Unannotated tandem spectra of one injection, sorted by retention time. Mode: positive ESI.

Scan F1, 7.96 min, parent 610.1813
peak_mz: 149.044, 167.054, 221.083, 239.093, 266.997, 281.049, 285.008, 299.060, 344.974, 355.068, 400.982, 415.034, 418.993
I: 16, 5, 24, 17, 4, 11, 28, 21, 4, 100, 10, 10, 8

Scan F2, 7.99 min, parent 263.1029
peak_mz: 123.067, 132.120, 141.074, 149.059, 175.080, 177.148, 189.192, 201.132, 203.132, 217.156, 221.127, 227.082, 235.219, 245.158
I: 9, 34, 24, 19, 13, 25, 6, 16, 10, 11, 14, 6, 7, 100

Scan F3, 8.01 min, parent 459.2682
peak_mz: 309.242, 310.248, 371.325, 385.341, 399.219, 401.264, 403.194, 413.209, 414.365, 423.325, 424.247, 427.411, 441.260, 442.236
I: 18, 11, 15, 23, 17, 21, 64, 15, 13, 15, 15, 14, 100, 90

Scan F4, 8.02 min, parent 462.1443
peak_mz: 387.235, 445.200
I: 10, 100

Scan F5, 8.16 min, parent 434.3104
peak_mz: 283.161, 371.243, 376.290, 388.217, 389.197, 416.209, 417.258
I: 5, 8, 60, 26, 100, 9, 12

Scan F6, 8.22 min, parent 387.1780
peak_mz: 97.053, 105.081, 119.037, 127.015, 144.996, 233.111, 245.054, 263.103, 265.125, 281.152, 369.219
I: 5, 100, 7, 14, 6, 6, 4, 18, 12, 55, 5

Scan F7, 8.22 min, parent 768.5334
peak_mz: 163.094, 392.253, 393.414, 469.272, 501.350, 567.421, 621.090, 679.827, 697.435, 715.541, 725.239, 732.537, 736.655, 751.435
I: 10, 10, 17, 14, 11, 10, 21, 14, 22, 12, 11, 23, 14, 100

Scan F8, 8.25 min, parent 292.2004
peak_mz: 131.164, 170.146, 194.195, 209.177, 210.018, 218.196, 227.880, 232.255, 246.139, 247.163, 249.309, 256.222, 264.280, 274.292
I: 9, 8, 11, 96, 21, 23, 9, 15, 8, 9, 8, 13, 11, 100

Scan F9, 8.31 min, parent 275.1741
peak_mz: 217.211, 218.150, 219.135, 233.295, 247.276, 257.162, 258.175
I: 5, 7, 100, 4, 9, 31, 9

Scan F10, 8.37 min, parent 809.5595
peak_mz: 354.341, 376.355, 412.117, 433.425, 434.326, 473.784, 555.396, 605.607, 616.811, 749.694, 752.465, 763.695, 773.685, 791.768
I: 17, 23, 19, 39, 100, 18, 25, 18, 18, 17, 21, 20, 20, 25

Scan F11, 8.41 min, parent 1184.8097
peak_mz: 395.014, 573.883, 834.773, 852.567, 897.257, 900.426, 903.957, 1080.789, 1098.210, 1108.956, 1114.705, 1140.999, 1148.808, 1166.734
I: 24, 42, 39, 51, 53, 100, 34, 28, 78, 79, 22, 25, 72, 40

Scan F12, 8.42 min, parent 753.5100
peak_mz: 106.890, 283.011, 302.167, 333.067, 376.257, 377.261, 378.263, 386.433, 440.109, 487.466, 703.739, 725.205
I: 4, 4, 5, 5, 62, 100, 67, 4, 5, 4, 5, 4

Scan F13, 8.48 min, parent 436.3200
peak_mz: 376.283, 377.313, 378.295, 418.305
I: 20, 100, 14, 5

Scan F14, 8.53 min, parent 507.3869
peak_mz: 132.117, 376.332, 447.202, 456.476, 489.391, 490.404
I: 100, 13, 5, 4, 16, 6

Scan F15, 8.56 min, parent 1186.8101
peak_mz: 766.841, 780.724, 802.594, 817.740, 824.549, 853.199, 1019.697, 1040.952, 1078.961, 1100.004, 1112.562, 1128.872, 1142.703, 1143.557
I: 60, 66, 33, 58, 39, 47, 53, 39, 49, 100, 59, 94, 69, 34

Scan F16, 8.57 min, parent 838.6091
peak_mz: 120.965, 207.997, 209.001, 632.565, 654.552
I: 14, 100, 10, 22, 9

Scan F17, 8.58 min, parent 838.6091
peak_mz: 207.990, 632.739, 639.545, 653.972, 654.784, 655.690, 669.230, 672.837, 699.699, 709.578, 741.793, 752.534, 795.308, 821.602
I: 45, 56, 6, 14, 89, 7, 8, 9, 6, 8, 21, 100, 15, 24

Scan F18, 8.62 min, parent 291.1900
peak_mz: 105.059, 149.032, 169.095, 171.135, 209.054, 231.134, 233.189, 235.179, 245.138, 249.194, 255.188, 263.297, 273.243, 274.214
I: 8, 13, 7, 14, 55, 16, 14, 8, 15, 7, 12, 16, 100, 50

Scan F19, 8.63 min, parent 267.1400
peak_mz: 147.041, 189.067, 209.056, 231.219, 235.096, 249.132
I: 100, 5, 40, 6, 4, 70

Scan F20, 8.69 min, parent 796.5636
peak_mz: 398.352, 421.379, 523.593, 589.637, 605.627, 617.063, 655.766, 666.444, 696.381, 716.873, 738.959, 760.754, 778.543, 779.557
I: 23, 22, 18, 19, 47, 19, 15, 15, 15, 13, 21, 15, 100, 51

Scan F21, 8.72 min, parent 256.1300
peak_mz: 136.080, 161.053, 193.132, 195.175, 196.144, 220.275, 221.093, 237.158, 238.228, 239.094
I: 9, 44, 18, 21, 4, 6, 7, 8, 50, 100

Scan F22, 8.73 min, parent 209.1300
peak_mz: 111.061, 125.089, 126.049, 131.020, 135.107, 149.124, 151.141, 153.088, 167.062, 181.208, 191.112
I: 5, 15, 56, 7, 5, 8, 5, 8, 9, 22, 100

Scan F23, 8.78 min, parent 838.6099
peak_mz: 110.020, 120.965, 207.997, 302.177, 631.562, 653.546
I: 4, 17, 100, 5, 22, 12

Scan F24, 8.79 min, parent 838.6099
peak_mz: 207.918, 405.235, 507.192, 556.013, 631.667, 653.713, 740.657, 741.619, 751.660, 752.651, 802.752, 821.464
I: 65, 6, 6, 5, 83, 100, 33, 12, 93, 11, 8, 17

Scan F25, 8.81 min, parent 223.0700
peak_mz: 105.033, 145.064, 205.100
I: 100, 14, 10

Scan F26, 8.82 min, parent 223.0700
peak_mz: 105.110, 123.077, 137.101, 144.978, 149.109, 153.177, 165.039, 177.084, 181.100, 187.144, 191.103, 195.211, 205.083, 206.998
I: 58, 6, 6, 27, 7, 8, 11, 13, 7, 9, 6, 10, 100, 16

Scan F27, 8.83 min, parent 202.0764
peak_mz: 141.179, 142.056, 143.021, 146.099, 159.193, 160.163, 184.238, 185.176, 199.179
I: 43, 46, 13, 6, 16, 22, 100, 35, 4

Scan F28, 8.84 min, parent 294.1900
peak_mz: 195.175, 209.060, 210.040, 211.128, 219.157, 220.050, 252.175, 275.254, 276.253, 277.254
I: 9, 81, 100, 39, 5, 4, 4, 8, 37, 10

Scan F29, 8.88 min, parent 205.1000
peak_mz: 135.080, 149.059, 159.080, 177.090, 177.126, 187.111, 190.077, 203.084, 205.100
I: 1, 2, 1, 2, 2, 2, 1, 1, 100

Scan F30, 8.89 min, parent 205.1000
peak_mz: 109.099, 133.097, 135.126, 136.982, 145.103, 146.945, 147.835, 149.074, 159.208, 161.084, 163.181, 177.163, 187.131, 199.106
I: 7, 7, 14, 14, 15, 13, 6, 39, 19, 10, 33, 39, 100, 9

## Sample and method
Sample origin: Homo sapiens
Instrument: LTQ Orbitrap Velos
Preparation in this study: MPLEx chloroform/methanol extraction of cells; lipid (organic) phase dried and analysed by reversed-phase LC-MS/MS on LTQ Orbitrap Velos, positive mode, HSS T3 column.
Time: 48 h
Extract: MPLEx chloroform/methanol, lipid phase
Method: lipidomics, positive mode, LC-MS/MS, LTQ Orbitrap Velos
Treatment: icMERS-CoV infection
Material: primary human airway epithelial cells
Title: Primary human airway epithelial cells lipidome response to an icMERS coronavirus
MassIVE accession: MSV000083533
